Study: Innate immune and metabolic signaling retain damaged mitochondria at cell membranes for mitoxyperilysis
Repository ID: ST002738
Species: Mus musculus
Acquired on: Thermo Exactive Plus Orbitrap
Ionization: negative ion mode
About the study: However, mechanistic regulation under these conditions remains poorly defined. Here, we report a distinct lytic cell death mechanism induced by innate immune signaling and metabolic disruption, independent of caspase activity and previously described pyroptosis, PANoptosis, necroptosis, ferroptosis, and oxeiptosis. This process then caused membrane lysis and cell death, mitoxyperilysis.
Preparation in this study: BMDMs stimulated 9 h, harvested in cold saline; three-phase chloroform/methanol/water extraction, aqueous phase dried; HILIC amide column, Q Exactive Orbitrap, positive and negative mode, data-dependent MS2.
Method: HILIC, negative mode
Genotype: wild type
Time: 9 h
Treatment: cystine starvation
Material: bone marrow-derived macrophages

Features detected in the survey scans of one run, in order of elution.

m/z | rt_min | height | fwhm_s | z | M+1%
588.9052 | 19.32 | 9.6e4 | 12 | - | -
328.9425 | 19.32 | 8.1e4 | 26 | - | -
161.0457 | 19.32 | 7.8e4 | 10 | - | -
713.9521 | 19.32 | 7.2e4 | 14 | - | -
502.9428 | 19.32 | 7.2e4 | 81 | - | -
374.0056 | 19.32 | 4.4e4 | 19 | - | -
570.1861 | 19.36 | 3.7e5 | 10 | 2 | 69
482.2543 | 19.36 | 2.0e5 | 10 | - | -
467.9406 | 19.36 | 1.4e5 | 33 | - | -
631.9483 | 19.36 | 1.4e5 | 36 | - | -
263.0122 | 19.36 | 1.3e5 | 72 | - | -
398.9820 | 19.36 | 1.1e5 | 21 | - | -
96.9601 | 19.36 | 9.1e4 | 31 | - | -
547.9638 | 19.36 | 8.9e4 | 41 | - | -
128.0046 | 19.36 | 8.0e4 | 43 | - | -
284.9619 | 19.36 | 7.5e4 | 64 | - | -
268.9416 | 19.36 | 7.2e4 | 26 | - | -
246.1457 | 19.40 | 8.5e5 | 14 | 1 | 13
328.1490 | 19.40 | 5.8e5 | 14 | 1 | 11
287.1470 | 19.40 | 3.9e5 | 12 | - | -
410.1521 | 19.40 | 3.3e5 | 12 | 1 | 10
369.1506 | 19.40 | 1.6e5 | 9 | - | -
340.0155 | 19.40 | 1.5e5 | 38 | - | -
549.9427 | 19.40 | 1.4e5 | 33 | - | -
574.1586 | 19.40 | 1.1e5 | 12 | - | -
313.9815 | 19.40 | 9.7e4 | 40 | - | -
656.1624 | 19.40 | 8.7e4 | 10 | - | -
504.0213 | 19.40 | 7.9e4 | 26 | - | -
243.9966 | 19.44 | 5.9e5 | 38 | - | -
82.0031 | 19.44 | 2.1e5 | 17 | - | -
492.1550 | 19.44 | 1.8e5 | 12 | - | -
629.9691 | 19.44 | 1.1e5 | 31 | - | -
651.2233 | 19.44 | 8.5e4 | 12 | - | -
328.0040 | 19.44 | 7.8e4 | 17 | - | -
362.1068 | 19.44 | 6.3e4 | 12 | - | -
154.0276 | 19.48 | 3.4e5 | 38 | - | -
409.0064 | 19.48 | 1.9e5 | 36 | - | -
141.0354 | 19.48 | 1.7e5 | 12 | - | -
215.0098 | 19.48 | 1.1e5 | 43 | - | -
363.9557 | 19.48 | 1.1e5 | 36 | - | -
